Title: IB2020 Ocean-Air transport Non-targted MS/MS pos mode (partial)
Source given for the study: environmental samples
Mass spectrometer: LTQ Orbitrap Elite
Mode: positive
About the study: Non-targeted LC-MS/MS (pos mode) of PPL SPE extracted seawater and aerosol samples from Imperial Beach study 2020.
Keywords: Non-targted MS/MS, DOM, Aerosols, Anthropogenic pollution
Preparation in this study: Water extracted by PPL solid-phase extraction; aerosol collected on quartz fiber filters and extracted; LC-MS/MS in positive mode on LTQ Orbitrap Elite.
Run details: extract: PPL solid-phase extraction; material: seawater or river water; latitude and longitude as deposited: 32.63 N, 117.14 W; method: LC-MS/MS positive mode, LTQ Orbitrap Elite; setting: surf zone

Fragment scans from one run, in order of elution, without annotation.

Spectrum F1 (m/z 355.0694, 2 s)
58.9144/5%  61.8884/3%  65.9637/4%  91.0569/100%  99.0965/3%  109.0668/4%  114.0725/5%  135.8640/4%  137.0211/4%  196.8587/4%  268.9774/36%  273.0200/4%  285.0083/75%  286.9890/21%  303.0194/51%  304.9979/7%  355.0688/85%

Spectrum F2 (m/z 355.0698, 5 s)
73.0465/9%  91.0566/100%  92.8603/4%  114.0728/11%  164.8626/4%  268.9767/31%  285.0078/75%  286.9883/23%  303.0183/41%  319.7580/4%  355.0677/74%

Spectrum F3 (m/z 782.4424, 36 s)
80.9473/25%  82.9443/8%  138.9057/4%  140.9026/3%  196.8642/23%  198.8613/27%  200.8584/6%  254.8227/58%  256.8197/100%  258.8166/35%  260.8139/3%  312.7809/14%  314.7780/33%  316.7751/19%  318.7717/2%  370.7397/8%  372.7364/29%  374.7327/24%  376.7274/4%  428.6985/2%  430.6946/12%  432.6914/14%  434.6880/4%  488.6531/3%  490.6501/4%

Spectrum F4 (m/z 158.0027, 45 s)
97.0070/17%  106.9913/20%  125.0019/100%  130.0073/3%  143.0124/2%  148.0178/6%  158.0021/10%

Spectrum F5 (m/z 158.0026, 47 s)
97.0069/18%  106.9912/21%  125.0018/100%  130.0072/4%  143.0123/2%  148.0177/6%  158.0021/9%

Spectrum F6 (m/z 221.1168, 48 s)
68.0414/1%  78.9638/1%  112.0606/1%  119.0855/1%  133.1008/1%  135.1163/1%  137.0586/3%  147.0790/3%  147.1163/2%  150.0765/2%  151.0743/3%  157.1005/1%  161.0587/4%  161.0944/6%  161.1309/2%  163.0745/2%  165.0538/39%  175.0742/4%  175.1114/6%  177.0900/2%  179.1057/31%  193.0845/2%  193.1208/5%  203.0690/5%  203.1041/11%  203.1425/3%  221.1130/100%

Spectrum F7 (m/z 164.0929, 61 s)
136.0749/1%  140.0614/2%  164.0933/100%

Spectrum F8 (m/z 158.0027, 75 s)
97.0069/18%  106.9912/19%  125.0017/100%  130.0072/3%  143.0121/2%  148.0176/5%  158.0021/9%

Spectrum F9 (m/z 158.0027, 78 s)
97.0068/18%  106.9912/20%  125.0017/100%  130.0070/4%  143.0123/2%  148.0177/6%  158.0020/9%

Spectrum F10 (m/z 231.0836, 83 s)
107.0853/1%  124.0385/1%  129.1024/1%  171.1158/1%  185.0970/1%  185.1324/1%  186.0918/1%  187.0574/1%  187.0862/1%  189.0910/1%  189.1272/1%  203.1434/1%  213.0333/1%  213.1029/1%  213.1273/1%  231.0829/100%

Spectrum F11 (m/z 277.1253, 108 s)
259.1140/66%  277.1245/100%

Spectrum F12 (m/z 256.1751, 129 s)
94.9601/29%  95.9758/29%  99.9850/30%  103.1122/32%  105.9969/30%  111.9634/28%  138.0687/29%  139.0512/100%  147.1153/30%  149.9906/32%  155.9559/34%  156.1018/60%  175.1354/33%  210.1110/33%  224.0886/43%  228.1020/71%  228.1353/30%  238.1075/56%  238.1437/81%  238.1795/42%

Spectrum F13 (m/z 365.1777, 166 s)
347.1663/44%  365.1765/100%

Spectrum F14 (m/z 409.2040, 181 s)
351.0721/1%  391.1921/27%  392.1960/3%  409.2023/100%

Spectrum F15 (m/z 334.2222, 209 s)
215.1269/51%  216.1302/100%

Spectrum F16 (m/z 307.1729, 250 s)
185.1359/100%  186.1392/8%  307.1724/71%

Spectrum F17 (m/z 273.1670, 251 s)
70.0647/1%  113.0705/1%  196.1691/3%  239.1747/3%  255.2173/1%  256.2011/2%  273.1665/100%

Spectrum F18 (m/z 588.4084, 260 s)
588.4067/100%  588.4860/3%  588.5228/3%

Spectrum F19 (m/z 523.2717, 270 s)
419.2229/1%  505.2065/1%  523.2751/100%

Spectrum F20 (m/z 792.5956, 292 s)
75.0825/4%  79.8990/4%  85.9102/4%  97.0586/5%  101.0014/4%  127.0193/4%  159.8752/4%  167.1433/4%  196.0170/5%  209.1644/21%  233.7575/4%  256.9219/6%  273.2459/4%  316.2284/4%  322.2474/34%  323.2508/12%  354.7361/5%  403.0360/5%  416.1422/4%  435.3301/17%  436.3289/8%  445.2083/4%  481.6700/4%  545.5614/5%  548.4081/9%  594.1002/4%  792.5895/100%

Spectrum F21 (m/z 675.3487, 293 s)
176.1062/26%  177.1106/4%  206.1167/3%  207.1205/1%  216.1015/1%  234.1114/3%  235.1144/1%  293.1479/1%  601.3456/29%  602.3486/12%  603.3475/1%  675.3453/100%

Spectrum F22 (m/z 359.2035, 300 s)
107.0851/1%  133.1010/1%  135.0799/1%  149.0958/1%  161.0958/1%  205.1336/2%  211.1115/1%  215.1066/1%  215.1270/1%  225.1271/1%  231.0841/2%  241.1210/1%  243.1378/2%  253.1220/1%  256.2258/3%  267.1349/3%  271.1316/2%  271.1694/1%  281.1524/2%  285.1476/1%  287.1449/27%  295.1331/2%  295.1685/2%  297.1483/1%  297.2304/2%  299.1240/3%  299.1609/2%  313.1436/5%  313.1797/3%  315.1595/2%  323.1289/1%  323.1631/2%  331.1568/2%  341.1377/6%  341.1768/5%  359.2015/100%

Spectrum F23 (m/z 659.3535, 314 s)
176.1062/24%  177.1105/4%  206.1167/3%  207.1205/1%  234.1116/4%  585.3506/21%  586.3542/11%  587.3561/2%  659.3510/100%

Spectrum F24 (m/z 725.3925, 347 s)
725.3896/100%

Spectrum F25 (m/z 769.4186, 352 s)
769.4152/100%  769.5363/3%  769.5885/3%

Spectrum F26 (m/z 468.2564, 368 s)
187.0964/3%  210.1480/5%  211.0931/2%  215.1267/4%  229.1423/9%  236.1249/15%  242.1729/2%  252.0833/21%  258.1336/10%  258.1690/100%  262.1407/7%  280.1158/49%  280.1506/96%  286.1638/13%  308.1458/25%  325.1238/6%  326.1262/2%

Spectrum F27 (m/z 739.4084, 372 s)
739.4058/100%

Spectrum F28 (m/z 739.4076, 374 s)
739.4047/100%  739.5178/3%

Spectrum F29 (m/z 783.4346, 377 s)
783.4308/100%  783.5552/3%  783.6107/3%

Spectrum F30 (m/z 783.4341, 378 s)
783.4314/100%  783.6111/3%
